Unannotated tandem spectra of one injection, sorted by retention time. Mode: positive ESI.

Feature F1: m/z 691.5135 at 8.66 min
    (109.100, 77)
    (158.964, 213)
    (174.956, 59)
    (184.014, 59)
    (184.071, 999)
    (185.082, 53)
    (186.077, 87)
    (190.920, 51)
    (200.945, 196)
    (216.926, 170)
    (226.949, 334)
    (352.862, 73)
    (352.901, 103)
    (691.516, 939)

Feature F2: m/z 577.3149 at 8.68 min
    (190.920, 40)
    (253.883, 28)
    (346.784, 30)
    (409.858, 30)
    (476.228, 31)
    (477.253, 41)
    (510.289, 48)
    (535.109, 28)
    (535.148, 67)
    (535.269, 999)
    (536.168, 28)
    (536.277, 460)
    (537.287, 116)
    (577.317, 765)

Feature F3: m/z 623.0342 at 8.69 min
    (216.921, 90)
    (226.950, 139)
    (351.960, 145)
    (393.942, 117)
    (393.967, 155)
    (413.982, 198)
    (415.973, 222)
    (455.972, 154)
    (457.983, 97)
    (475.999, 266)
    (477.987, 375)
    (540.008, 999)
    (558.018, 344)
    (623.032, 832)

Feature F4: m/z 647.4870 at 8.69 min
    (111.044, 48)
    (174.958, 87)
    (200.954, 83)
    (216.926, 85)
    (226.952, 81)
    (315.192, 51)
    (511.268, 68)
    (647.488, 999)

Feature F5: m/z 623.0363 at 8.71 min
    (216.922, 191)
    (287.958, 95)
    (289.946, 108)
    (331.956, 144)
    (393.970, 244)
    (413.982, 143)
    (415.969, 108)
    (455.990, 136)
    (475.994, 231)
    (477.993, 230)
    (540.009, 780)
    (557.969, 97)
    (558.015, 440)
    (623.036, 999)

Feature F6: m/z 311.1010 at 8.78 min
    (184.886, 67)
    (210.085, 33)
    (211.074, 31)
    (236.872, 38)
    (237.107, 31)
    (264.049, 83)
    (279.000, 32)
    (279.071, 999)
    (280.082, 118)
    (291.091, 30)
    (311.101, 154)

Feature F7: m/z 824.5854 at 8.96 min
    (146.982, 110)
    (158.966, 82)
    (184.075, 999)
    (185.076, 133)
    (200.945, 72)
    (216.912, 102)
    (226.955, 201)
    (639.496, 68)
    (641.450, 74)
    (641.508, 235)
    (642.512, 173)
    (763.487, 71)
    (765.504, 120)
    (766.513, 100)

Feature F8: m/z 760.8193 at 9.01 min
    (158.969, 156)
    (184.018, 28)
    (184.073, 999)
    (185.074, 50)
    (186.068, 41)
    (200.950, 107)
    (216.921, 192)
    (218.920, 58)
    (218.979, 29)
    (226.951, 430)
    (284.909, 28)
    (336.907, 30)
    (362.921, 54)
    (758.578, 26)

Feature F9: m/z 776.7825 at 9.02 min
    (146.980, 125)
    (158.959, 66)
    (174.956, 30)
    (184.074, 999)
    (185.074, 57)
    (200.948, 195)
    (216.921, 34)
    (226.952, 117)
    (232.908, 64)
    (336.922, 94)
    (352.868, 40)
    (504.822, 36)
    (593.448, 49)
    (717.426, 37)

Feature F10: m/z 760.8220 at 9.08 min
    (158.963, 135)
    (184.073, 999)
    (200.951, 61)
    (216.893, 32)
    (216.919, 180)
    (218.919, 47)
    (226.950, 613)
    (336.923, 34)
    (352.899, 53)
    (354.891, 64)
    (362.920, 34)
    (420.883, 58)
    (476.270, 48)
    (488.877, 34)

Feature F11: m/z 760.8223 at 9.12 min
    (119.083, 35)
    (134.998, 49)
    (150.936, 41)
    (158.938, 30)
    (158.968, 74)
    (184.072, 999)
    (200.948, 110)
    (216.923, 265)
    (218.918, 97)
    (226.920, 57)
    (226.951, 676)
    (294.917, 32)
    (352.898, 106)
    (421.219, 34)

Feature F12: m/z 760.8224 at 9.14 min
    (158.963, 165)
    (184.010, 69)
    (184.072, 999)
    (185.074, 58)
    (200.953, 161)
    (216.922, 352)
    (218.922, 97)
    (226.950, 685)
    (270.985, 54)
    (294.940, 63)
    (336.918, 49)
    (352.893, 143)
    (354.891, 58)
    (362.913, 53)

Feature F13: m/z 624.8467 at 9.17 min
    (158.965, 131)
    (200.951, 64)
    (216.923, 173)
    (218.919, 41)
    (226.946, 154)
    (393.970, 50)
    (413.967, 41)
    (415.961, 54)
    (477.990, 135)
    (539.996, 210)
    (558.018, 99)
    (621.916, 67)
    (622.031, 999)
    (623.040, 267)

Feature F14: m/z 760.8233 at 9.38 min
    (158.962, 389)
    (184.072, 378)
    (200.950, 235)
    (216.923, 807)
    (218.923, 240)
    (226.951, 999)
    (227.948, 120)
    (284.896, 66)
    (286.904, 79)
    (286.968, 69)
    (294.935, 102)
    (352.896, 136)
    (362.930, 88)
    (560.493, 100)

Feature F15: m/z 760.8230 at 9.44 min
    (158.965, 330)
    (184.074, 534)
    (185.074, 74)
    (200.947, 71)
    (216.923, 601)
    (218.923, 160)
    (226.951, 999)
    (284.914, 89)
    (294.926, 76)
    (352.899, 172)
    (354.881, 71)
    (362.929, 75)
    (420.889, 145)
    (488.873, 71)

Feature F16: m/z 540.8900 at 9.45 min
    (135.004, 253)
    (200.912, 53)
    (200.951, 999)
    (202.986, 35)
    (226.953, 104)
    (252.235, 33)
    (252.266, 128)
    (264.267, 481)
    (265.263, 91)
    (268.938, 38)
    (270.970, 81)
    (282.245, 47)
    (282.277, 116)
    (336.918, 113)

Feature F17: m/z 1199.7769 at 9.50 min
    (158.968, 94)
    (216.921, 53)
    (226.906, 46)
    (226.954, 520)
    (352.896, 70)
    (362.914, 54)
    (430.900, 66)
    (498.905, 57)
    (558.826, 49)
    (569.364, 52)
    (624.847, 48)
    (656.821, 58)
    (692.830, 52)
    (1199.784, 999)

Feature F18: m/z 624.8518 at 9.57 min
    (158.964, 193)
    (200.947, 69)
    (216.922, 305)
    (218.920, 164)
    (226.953, 521)
    (393.983, 50)
    (413.977, 74)
    (415.974, 47)
    (455.993, 77)
    (477.988, 95)
    (540.016, 112)
    (558.028, 64)
    (622.031, 999)
    (623.033, 193)

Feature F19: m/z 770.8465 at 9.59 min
    (107.971, 30)
    (158.961, 169)
    (184.074, 42)
    (200.927, 48)
    (200.957, 66)
    (216.916, 99)
    (226.951, 999)
    (227.935, 34)
    (227.961, 64)
    (294.935, 155)
    (362.909, 119)
    (430.914, 86)
    (502.880, 31)
    (768.163, 45)

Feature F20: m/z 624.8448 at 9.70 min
    (158.965, 220)
    (200.953, 132)
    (216.923, 410)
    (218.921, 111)
    (226.918, 125)
    (226.951, 498)
    (227.957, 50)
    (475.997, 49)
    (477.986, 81)
    (510.289, 49)
    (540.004, 151)
    (558.019, 80)
    (622.024, 999)
    (623.032, 242)

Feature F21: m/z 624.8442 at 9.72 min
    (158.965, 290)
    (200.951, 89)
    (216.921, 400)
    (218.921, 91)
    (226.951, 574)
    (227.954, 44)
    (351.965, 50)
    (475.988, 55)
    (477.985, 72)
    (539.939, 49)
    (540.011, 235)
    (558.008, 64)
    (622.027, 999)
    (623.029, 179)

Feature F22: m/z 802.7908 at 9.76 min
    (132.992, 85)
    (135.002, 176)
    (158.962, 267)
    (184.072, 802)
    (200.948, 283)
    (216.923, 143)
    (226.951, 999)
    (227.952, 100)
    (270.982, 183)
    (294.936, 87)
    (326.894, 92)
    (352.891, 78)
    (362.927, 207)
    (430.914, 100)

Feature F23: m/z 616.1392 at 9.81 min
    (169.056, 200)
    (216.921, 327)
    (226.951, 417)
    (239.096, 240)
    (240.093, 172)
    (286.008, 155)
    (299.055, 211)
    (301.049, 158)
    (302.068, 134)
    (356.068, 158)
    (357.073, 292)
    (358.059, 159)
    (359.061, 134)
    (616.135, 999)

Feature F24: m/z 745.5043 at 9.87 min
    (135.003, 85)
    (190.927, 65)
    (200.887, 57)
    (200.953, 999)
    (201.961, 57)
    (202.986, 56)
    (216.922, 95)
    (226.950, 406)
    (270.976, 493)
    (336.892, 80)
    (336.932, 388)
    (404.917, 108)
    (685.435, 103)
    (686.428, 61)

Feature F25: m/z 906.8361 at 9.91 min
    (135.002, 68)
    (158.965, 163)
    (200.950, 44)
    (216.920, 68)
    (226.950, 999)
    (227.952, 33)
    (294.935, 104)
    (362.925, 370)
    (363.913, 69)
    (430.911, 167)
    (465.224, 44)
    (498.905, 116)
    (566.885, 39)
    (685.430, 44)

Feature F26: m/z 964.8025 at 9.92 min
    (158.961, 125)
    (200.954, 92)
    (216.920, 185)
    (218.917, 107)
    (226.950, 999)
    (270.949, 120)
    (299.167, 89)
    (352.903, 156)
    (354.889, 201)
    (362.917, 246)
    (420.882, 313)
    (430.898, 191)
    (490.862, 102)
    (556.884, 83)

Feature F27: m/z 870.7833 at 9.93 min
    (135.002, 93)
    (158.964, 255)
    (200.952, 270)
    (216.922, 143)
    (226.950, 999)
    (268.962, 109)
    (270.978, 125)
    (294.931, 202)
    (336.925, 106)
    (362.892, 96)
    (362.923, 189)
    (394.875, 105)
    (498.900, 115)
    (619.479, 83)

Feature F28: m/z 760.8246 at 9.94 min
    (158.965, 203)
    (184.071, 222)
    (200.941, 100)
    (216.922, 878)
    (218.920, 211)
    (226.951, 999)
    (283.755, 123)
    (286.992, 63)
    (294.927, 102)
    (352.891, 225)
    (354.894, 119)
    (362.917, 160)
    (420.890, 130)
    (430.915, 82)

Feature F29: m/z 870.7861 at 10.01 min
    (135.005, 89)
    (158.967, 146)
    (200.952, 149)
    (216.927, 105)
    (218.916, 79)
    (226.951, 999)
    (270.979, 180)
    (294.933, 91)
    (336.902, 77)
    (336.931, 104)
    (362.925, 147)
    (394.890, 85)
    (430.911, 183)
    (498.882, 73)

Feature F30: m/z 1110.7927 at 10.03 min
    (158.969, 163)
    (200.948, 85)
    (216.919, 105)
    (226.951, 999)
    (270.968, 80)
    (294.936, 134)
    (362.930, 329)
    (430.919, 453)
    (498.900, 162)
    (566.863, 217)
    (566.901, 123)
    (634.851, 89)
    (634.881, 121)
    (702.860, 95)

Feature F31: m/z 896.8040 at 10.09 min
    (158.963, 198)
    (200.954, 92)
    (216.922, 381)
    (218.915, 119)
    (226.894, 77)
    (226.948, 999)
    (270.976, 94)
    (294.939, 123)
    (336.931, 83)
    (352.883, 148)
    (362.932, 234)
    (420.888, 248)
    (430.899, 71)
    (430.927, 95)

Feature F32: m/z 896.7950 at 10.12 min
    (135.007, 140)
    (158.962, 128)
    (200.950, 95)
    (216.922, 451)
    (218.913, 126)
    (226.950, 999)
    (284.904, 104)
    (294.931, 298)
    (352.889, 310)
    (354.890, 113)
    (362.930, 270)
    (422.882, 124)
    (430.912, 118)
    (488.862, 109)

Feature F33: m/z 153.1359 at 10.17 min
    (111.092, 107)
    (125.106, 108)
    (153.139, 999)

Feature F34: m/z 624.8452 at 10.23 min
    (158.964, 274)
    (200.950, 118)
    (216.919, 516)
    (218.919, 142)
    (226.949, 679)
    (227.950, 74)
    (352.898, 71)
    (413.977, 64)
    (475.989, 76)
    (539.987, 149)
    (540.015, 172)
    (558.019, 66)
    (622.029, 999)
    (623.041, 112)

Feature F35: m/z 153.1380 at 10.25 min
    (96.080, 114)
    (116.058, 53)
    (124.101, 53)
    (125.093, 54)
    (125.108, 58)
    (153.137, 999)

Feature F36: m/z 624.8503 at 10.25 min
    (158.967, 213)
    (200.951, 76)
    (216.895, 58)
    (216.922, 481)
    (218.922, 121)
    (226.952, 547)
    (294.945, 65)
    (393.965, 50)
    (455.990, 54)
    (477.991, 100)
    (540.003, 185)
    (557.990, 79)
    (622.025, 999)
    (623.033, 165)

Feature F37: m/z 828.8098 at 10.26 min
    (158.965, 241)
    (200.949, 165)
    (216.880, 58)
    (216.921, 458)
    (218.921, 160)
    (226.888, 49)
    (226.951, 999)
    (284.903, 107)
    (352.891, 256)
    (354.895, 64)
    (362.927, 134)
    (420.882, 179)
    (422.871, 71)
    (430.904, 84)

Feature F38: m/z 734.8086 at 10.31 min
    (135.004, 117)
    (158.962, 255)
    (200.951, 216)
    (226.952, 999)
    (227.964, 66)
    (228.960, 46)
    (256.964, 44)
    (260.940, 44)
    (270.974, 84)
    (324.889, 55)
    (325.196, 56)
    (362.911, 51)
    (404.909, 42)
    (462.875, 44)

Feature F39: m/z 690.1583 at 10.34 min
    (158.968, 223)
    (200.952, 181)
    (216.923, 555)
    (218.918, 58)
    (226.951, 999)
    (241.033, 48)
    (294.939, 73)
    (299.069, 51)
    (336.930, 61)
    (341.024, 51)
    (352.898, 90)
    (361.021, 61)
    (362.005, 54)
    (690.162, 601)

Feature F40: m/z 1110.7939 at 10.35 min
    (158.966, 236)
    (226.951, 999)
    (270.981, 91)
    (294.917, 122)
    (294.935, 129)
    (362.886, 170)
    (362.921, 644)
    (420.886, 102)
    (430.912, 431)
    (498.858, 101)
    (498.902, 156)
    (566.885, 225)
    (634.860, 184)
    (770.870, 82)

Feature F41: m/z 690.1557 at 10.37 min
    (158.961, 313)
    (167.057, 58)
    (200.953, 113)
    (216.924, 999)
    (218.922, 79)
    (226.917, 88)
    (226.951, 826)
    (241.095, 66)
    (284.910, 107)
    (352.880, 146)
    (361.030, 79)
    (362.912, 79)
    (688.424, 70)
    (690.158, 244)

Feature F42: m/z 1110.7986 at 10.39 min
    (158.963, 250)
    (200.955, 89)
    (226.950, 999)
    (270.973, 129)
    (294.921, 173)
    (336.923, 142)
    (362.925, 620)
    (430.915, 865)
    (498.885, 224)
    (498.917, 158)
    (566.886, 305)
    (634.849, 146)
    (634.878, 215)
    (702.871, 75)

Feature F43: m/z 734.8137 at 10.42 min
    (135.005, 72)
    (158.967, 290)
    (200.952, 144)
    (216.921, 132)
    (226.910, 105)
    (226.951, 999)
    (256.917, 66)
    (260.959, 72)
    (270.983, 149)
    (294.938, 77)
    (324.896, 67)
    (362.927, 173)
    (430.919, 95)
    (691.495, 82)

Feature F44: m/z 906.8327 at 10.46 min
    (158.963, 111)
    (200.954, 51)
    (216.921, 38)
    (226.895, 43)
    (226.950, 999)
    (227.952, 43)
    (270.983, 33)
    (294.934, 141)
    (362.923, 426)
    (363.925, 29)
    (430.911, 358)
    (462.875, 27)
    (498.893, 115)
    (566.899, 51)

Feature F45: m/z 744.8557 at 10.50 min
    (135.000, 196)
    (158.961, 94)
    (200.869, 66)
    (200.951, 999)
    (226.948, 460)
    (270.919, 60)
    (270.971, 269)
    (336.882, 112)
    (336.921, 296)
    (336.981, 62)
    (362.926, 80)
    (404.911, 129)
    (406.948, 75)
    (472.900, 69)

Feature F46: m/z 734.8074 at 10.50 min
    (135.006, 136)
    (158.963, 315)
    (200.954, 212)
    (216.925, 118)
    (226.950, 999)
    (260.947, 88)
    (269.980, 59)
    (270.980, 146)
    (294.936, 159)
    (336.932, 61)
    (362.927, 136)
    (396.919, 56)
    (404.903, 61)
    (430.893, 65)

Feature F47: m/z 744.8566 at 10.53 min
    (134.017, 54)
    (134.996, 92)
    (158.965, 179)
    (200.952, 999)
    (201.958, 48)
    (216.924, 79)
    (226.948, 468)
    (268.943, 85)
    (269.982, 62)
    (270.974, 273)
    (336.929, 348)
    (362.926, 54)
    (404.906, 88)
    (430.901, 51)

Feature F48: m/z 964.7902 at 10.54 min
    (158.967, 185)
    (200.948, 68)
    (216.923, 325)
    (226.950, 999)
    (270.973, 87)
    (284.912, 81)
    (336.924, 121)
    (352.891, 338)
    (354.894, 85)
    (362.924, 209)
    (420.884, 167)
    (422.886, 103)
    (430.919, 195)
    (556.826, 101)

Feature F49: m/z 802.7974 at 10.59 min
    (135.001, 82)
    (146.981, 73)
    (158.965, 222)
    (184.074, 232)
    (200.933, 51)
    (200.954, 116)
    (216.924, 82)
    (226.949, 999)
    (270.972, 127)
    (294.932, 93)
    (352.891, 44)
    (362.919, 121)
    (430.910, 74)
    (462.917, 44)

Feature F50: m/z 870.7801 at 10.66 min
    (135.005, 58)
    (146.976, 65)
    (146.995, 57)
    (158.964, 193)
    (200.952, 101)
    (216.919, 93)
    (226.950, 999)
    (270.972, 127)
    (294.941, 103)
    (336.928, 114)
    (362.916, 219)
    (394.891, 80)
    (430.910, 208)
    (472.906, 69)

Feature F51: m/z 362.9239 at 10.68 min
    (158.964, 999)
    (226.912, 52)
    (226.955, 256)
    (306.179, 43)
    (361.147, 118)

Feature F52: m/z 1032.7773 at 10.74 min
    (216.920, 173)
    (226.952, 999)
    (294.940, 114)
    (336.921, 102)
    (352.894, 216)
    (362.923, 191)
    (404.904, 111)
    (420.886, 395)
    (430.869, 82)
    (430.903, 159)
    (488.865, 120)
    (490.897, 78)
    (556.863, 124)
    (557.869, 94)

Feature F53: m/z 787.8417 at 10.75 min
    (135.007, 87)
    (158.965, 268)
    (184.068, 115)
    (200.948, 195)
    (226.948, 999)
    (227.945, 111)
    (244.972, 186)
    (270.986, 110)
    (310.881, 92)
    (310.918, 107)
    (362.915, 102)
    (378.918, 95)
    (447.893, 108)
    (448.944, 133)

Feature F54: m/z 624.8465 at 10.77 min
    (158.964, 326)
    (200.950, 127)
    (216.922, 559)
    (226.907, 69)
    (226.950, 546)
    (331.954, 63)
    (351.949, 69)
    (477.995, 72)
    (539.964, 69)
    (540.022, 82)
    (558.017, 75)
    (622.026, 999)
    (622.967, 74)
    (623.023, 165)

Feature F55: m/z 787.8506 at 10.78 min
    (158.966, 188)
    (184.056, 114)
    (184.075, 117)
    (200.954, 186)
    (216.919, 90)
    (226.916, 111)
    (226.950, 999)
    (243.940, 198)
    (244.978, 82)
    (270.976, 82)
    (294.940, 124)
    (312.022, 133)
    (362.901, 85)
    (447.899, 93)

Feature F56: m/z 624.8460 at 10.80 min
    (158.965, 150)
    (200.956, 72)
    (216.920, 338)
    (218.927, 52)
    (226.952, 678)
    (455.994, 55)
    (475.954, 53)
    (477.994, 72)
    (540.003, 140)
    (541.008, 70)
    (621.883, 49)
    (622.027, 999)
    (622.978, 58)
    (623.025, 229)

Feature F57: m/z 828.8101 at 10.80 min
    (158.963, 319)
    (200.954, 167)
    (216.921, 350)
    (218.920, 157)
    (226.950, 999)
    (270.969, 95)
    (284.911, 56)
    (294.934, 118)
    (352.895, 284)
    (362.923, 189)
    (404.903, 71)
    (420.885, 168)
    (422.875, 81)
    (430.912, 89)

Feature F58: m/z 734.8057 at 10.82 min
    (135.004, 67)
    (158.965, 189)
    (200.949, 88)
    (216.921, 59)
    (226.897, 48)
    (226.952, 999)
    (227.957, 50)
    (243.935, 50)
    (270.968, 102)
    (294.936, 49)
    (362.917, 64)
    (392.877, 65)
    (430.877, 50)
    (430.911, 46)

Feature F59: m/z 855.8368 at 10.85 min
    (158.966, 293)
    (174.955, 87)
    (200.951, 83)
    (216.920, 170)
    (226.950, 999)
    (243.947, 147)
    (270.981, 77)
    (294.933, 136)
    (311.937, 103)
    (312.037, 101)
    (336.926, 92)
    (362.926, 178)
    (430.928, 114)
    (447.907, 140)

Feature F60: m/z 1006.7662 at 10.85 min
    (158.971, 203)
    (200.949, 172)
    (226.949, 999)
    (227.961, 113)
    (256.957, 98)
    (270.974, 187)
    (294.934, 144)
    (336.923, 101)
    (362.926, 296)
    (430.908, 492)
    (472.899, 97)
    (498.902, 161)
    (566.881, 94)
    (634.877, 174)

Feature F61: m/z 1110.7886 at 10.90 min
    (158.965, 113)
    (200.955, 66)
    (226.950, 999)
    (270.980, 175)
    (294.888, 71)
    (294.930, 112)
    (362.927, 446)
    (430.855, 119)
    (430.906, 525)
    (498.891, 272)
    (566.893, 343)
    (634.876, 199)
    (702.855, 114)
    (770.844, 118)

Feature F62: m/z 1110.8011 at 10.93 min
    (158.961, 229)
    (226.950, 999)
    (270.978, 84)
    (294.918, 81)
    (362.919, 564)
    (430.914, 841)
    (431.920, 112)
    (498.877, 310)
    (498.910, 308)
    (566.835, 99)
    (566.891, 355)
    (634.883, 180)
    (702.876, 292)
    (770.868, 111)

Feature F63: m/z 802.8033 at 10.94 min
    (135.007, 62)
    (158.961, 134)
    (184.077, 131)
    (200.953, 119)
    (216.920, 59)
    (226.950, 999)
    (256.965, 47)
    (270.975, 77)
    (294.934, 86)
    (336.927, 54)
    (362.824, 33)
    (362.931, 165)
    (392.871, 54)
    (430.914, 135)

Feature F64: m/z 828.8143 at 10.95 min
    (135.002, 165)
    (158.963, 138)
    (200.952, 111)
    (216.922, 236)
    (218.915, 102)
    (226.951, 999)
    (227.958, 67)
    (270.977, 94)
    (294.948, 93)
    (352.887, 95)
    (362.922, 116)
    (420.872, 58)
    (422.879, 70)
    (430.908, 107)

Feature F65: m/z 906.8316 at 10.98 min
    (158.965, 126)
    (226.950, 999)
    (227.960, 28)
    (228.954, 21)
    (294.938, 194)
    (362.838, 29)
    (362.925, 410)
    (363.923, 44)
    (430.836, 32)
    (430.914, 268)
    (431.932, 21)
    (498.893, 66)
    (566.869, 28)
    (634.874, 22)

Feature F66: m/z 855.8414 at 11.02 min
    (134.996, 105)
    (158.963, 127)
    (184.063, 84)
    (200.951, 70)
    (226.951, 999)
    (243.942, 129)
    (244.976, 75)
    (294.935, 118)
    (311.008, 110)
    (336.930, 70)
    (362.923, 222)
    (379.906, 89)
    (430.913, 114)
    (447.896, 69)

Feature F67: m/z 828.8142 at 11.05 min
    (135.002, 77)
    (158.966, 206)
    (184.074, 92)
    (200.955, 153)
    (216.919, 312)
    (218.915, 70)
    (226.950, 999)
    (270.980, 152)
    (294.940, 151)
    (352.897, 145)
    (354.896, 107)
    (362.913, 117)
    (420.877, 105)
    (422.882, 75)

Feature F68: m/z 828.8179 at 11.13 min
    (158.965, 195)
    (200.952, 240)
    (216.916, 263)
    (218.916, 102)
    (226.949, 999)
    (227.953, 136)
    (270.960, 90)
    (270.986, 108)
    (352.897, 166)
    (354.889, 88)
    (362.928, 187)
    (420.887, 79)
    (422.247, 81)
    (430.910, 73)

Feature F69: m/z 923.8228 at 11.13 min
    (158.961, 132)
    (200.956, 82)
    (226.905, 79)
    (226.948, 999)
    (243.946, 124)
    (294.940, 168)
    (311.015, 105)
    (312.970, 79)
    (362.924, 223)
    (430.910, 227)
    (431.887, 104)
    (447.896, 215)
    (498.908, 108)
    (566.891, 112)

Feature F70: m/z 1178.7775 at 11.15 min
    (158.956, 113)
    (226.952, 891)
    (294.925, 119)
    (362.925, 324)
    (430.848, 151)
    (430.911, 999)
    (498.863, 164)
    (498.896, 387)
    (566.890, 539)
    (634.865, 272)
    (702.871, 285)
    (770.832, 134)
    (838.831, 125)
    (906.805, 102)

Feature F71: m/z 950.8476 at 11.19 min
    (158.963, 266)
    (200.953, 257)
    (226.903, 193)
    (226.947, 814)
    (268.945, 189)
    (270.976, 999)
    (336.928, 358)
    (362.927, 270)
    (406.953, 115)
    (430.905, 174)
    (472.901, 125)
    (474.940, 191)
    (498.903, 121)
    (608.866, 130)

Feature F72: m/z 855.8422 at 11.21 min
    (158.957, 102)
    (200.947, 101)
    (226.906, 62)
    (226.951, 999)
    (243.925, 52)
    (243.950, 76)
    (270.981, 80)
    (294.937, 104)
    (312.039, 68)
    (362.919, 114)
    (379.916, 54)
    (380.927, 68)
    (430.919, 83)
    (498.901, 54)

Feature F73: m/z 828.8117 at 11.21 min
    (158.957, 212)
    (200.954, 115)
    (216.874, 69)
    (216.923, 275)
    (218.915, 124)
    (226.899, 96)
    (226.952, 999)
    (270.979, 162)
    (294.924, 81)
    (352.845, 70)
    (352.900, 117)
    (362.914, 202)
    (418.996, 72)
    (420.870, 135)

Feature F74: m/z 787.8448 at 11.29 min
    (135.002, 76)
    (158.964, 353)
    (200.954, 144)
    (226.948, 999)
    (227.953, 104)
    (243.936, 235)
    (244.984, 95)
    (270.977, 126)
    (294.938, 101)
    (311.003, 223)
    (312.040, 260)
    (362.925, 236)
    (446.944, 76)
    (447.889, 76)

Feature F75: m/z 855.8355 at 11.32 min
    (135.003, 123)
    (158.953, 80)
    (158.971, 173)
    (200.937, 74)
    (226.952, 999)
    (243.941, 182)
    (270.978, 71)
    (294.938, 113)
    (312.045, 101)
    (362.920, 185)
    (379.915, 87)
    (430.907, 102)
    (447.871, 102)
    (447.912, 120)

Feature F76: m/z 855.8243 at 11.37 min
    (158.961, 284)
    (200.957, 171)
    (226.949, 999)
    (243.942, 188)
    (270.974, 117)
    (294.936, 111)
    (312.035, 125)
    (314.996, 89)
    (362.926, 233)
    (378.912, 75)
    (421.231, 70)
    (430.917, 80)
    (447.899, 179)
    (448.013, 74)

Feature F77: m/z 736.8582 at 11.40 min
    (158.964, 144)
    (200.954, 52)
    (226.893, 73)
    (226.951, 999)
    (227.959, 37)
    (270.977, 49)
    (294.937, 117)
    (312.020, 37)
    (323.946, 39)
    (336.930, 36)
    (362.924, 246)
    (430.912, 163)
    (432.915, 40)
    (670.620, 35)

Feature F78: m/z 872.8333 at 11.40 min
    (146.986, 49)
    (158.965, 254)
    (200.951, 102)
    (226.867, 55)
    (226.951, 999)
    (227.945, 47)
    (254.989, 40)
    (270.975, 55)
    (294.938, 84)
    (362.919, 166)
    (363.871, 45)
    (379.916, 44)
    (430.910, 148)
    (566.886, 59)

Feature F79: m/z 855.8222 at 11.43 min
    (135.006, 59)
    (158.963, 171)
    (200.951, 59)
    (226.950, 999)
    (243.940, 158)
    (244.960, 84)
    (270.972, 117)
    (294.936, 73)
    (311.923, 95)
    (311.952, 62)
    (312.036, 86)
    (362.927, 192)
    (379.909, 75)
    (430.905, 167)

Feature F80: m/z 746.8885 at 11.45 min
    (135.003, 518)
    (158.959, 313)
    (200.951, 837)
    (202.987, 117)
    (226.951, 787)
    (268.942, 81)
    (268.969, 78)
    (270.972, 999)
    (271.980, 151)
    (311.931, 80)
    (336.919, 209)
    (362.917, 146)
    (404.914, 108)
    (430.907, 100)

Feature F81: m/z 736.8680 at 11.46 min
    (158.966, 244)
    (226.916, 133)
    (226.950, 999)
    (227.948, 64)
    (228.956, 42)
    (260.945, 43)
    (294.937, 139)
    (362.882, 59)
    (362.925, 160)
    (430.910, 153)
    (464.924, 43)
    (498.884, 68)
    (670.573, 43)
    (670.615, 58)

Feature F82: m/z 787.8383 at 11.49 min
    (135.001, 190)
    (158.961, 141)
    (184.076, 154)
    (226.950, 999)
    (242.942, 85)
    (243.941, 261)
    (244.985, 163)
    (294.943, 93)
    (310.927, 83)
    (312.028, 114)
    (312.980, 97)
    (362.928, 214)
    (430.927, 94)
    (446.912, 91)

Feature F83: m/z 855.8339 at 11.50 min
    (158.963, 230)
    (200.953, 92)
    (226.905, 68)
    (226.952, 999)
    (243.934, 156)
    (244.973, 70)
    (270.977, 89)
    (294.947, 96)
    (311.003, 82)
    (311.916, 64)
    (312.004, 74)
    (312.041, 92)
    (362.922, 150)
    (447.892, 163)

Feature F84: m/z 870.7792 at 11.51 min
    (158.964, 141)
    (202.978, 43)
    (226.951, 999)
    (243.933, 45)
    (256.950, 41)
    (258.957, 43)
    (270.973, 59)
    (294.933, 52)
    (362.927, 178)
    (392.872, 40)
    (404.912, 43)
    (430.846, 41)
    (430.914, 173)
    (566.870, 49)

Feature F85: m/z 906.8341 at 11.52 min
    (158.962, 99)
    (226.951, 999)
    (227.948, 22)
    (294.939, 125)
    (298.024, 26)
    (362.928, 345)
    (363.934, 23)
    (430.910, 229)
    (431.900, 21)
    (498.904, 78)
    (566.870, 31)

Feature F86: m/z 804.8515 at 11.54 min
    (135.006, 144)
    (146.982, 177)
    (158.965, 348)
    (184.075, 177)
    (226.897, 82)
    (226.953, 999)
    (270.979, 70)
    (294.939, 211)
    (336.918, 87)
    (362.933, 164)
    (430.919, 285)
    (498.904, 65)
    (670.568, 56)
    (670.614, 66)

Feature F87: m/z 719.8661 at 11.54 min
    (135.001, 110)
    (158.964, 304)
    (175.040, 71)
    (176.063, 166)
    (177.067, 87)
    (200.950, 115)
    (226.953, 999)
    (227.960, 62)
    (243.939, 416)
    (244.985, 72)
    (270.946, 61)
    (270.979, 88)
    (311.914, 61)
    (312.034, 91)

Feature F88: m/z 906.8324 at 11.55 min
    (158.963, 97)
    (226.950, 999)
    (227.949, 49)
    (228.951, 33)
    (294.898, 24)
    (294.937, 98)
    (362.925, 343)
    (363.917, 25)
    (430.910, 303)
    (431.926, 22)
    (498.901, 60)
    (566.884, 48)

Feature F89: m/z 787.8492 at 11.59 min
    (158.966, 222)
    (175.027, 75)
    (176.062, 162)
    (200.947, 92)
    (226.951, 999)
    (243.942, 143)
    (244.976, 139)
    (270.982, 78)
    (294.932, 108)
    (312.032, 102)
    (362.922, 95)
    (379.917, 120)
    (430.922, 125)
    (447.905, 91)

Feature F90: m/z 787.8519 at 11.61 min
    (135.007, 55)
    (158.965, 153)
    (176.061, 98)
    (226.952, 999)
    (242.932, 58)
    (243.939, 171)
    (243.998, 57)
    (311.947, 80)
    (312.039, 109)
    (312.985, 52)
    (315.012, 64)
    (362.928, 101)
    (430.922, 96)
    (498.900, 82)

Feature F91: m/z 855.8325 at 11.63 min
    (135.005, 119)
    (158.965, 222)
    (200.954, 68)
    (226.952, 999)
    (242.941, 81)
    (243.942, 227)
    (270.974, 100)
    (294.945, 72)
    (311.013, 75)
    (312.044, 69)
    (362.923, 116)
    (378.990, 75)
    (430.912, 87)
    (447.899, 116)

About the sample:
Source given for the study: animalia
MS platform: maXis
Preparation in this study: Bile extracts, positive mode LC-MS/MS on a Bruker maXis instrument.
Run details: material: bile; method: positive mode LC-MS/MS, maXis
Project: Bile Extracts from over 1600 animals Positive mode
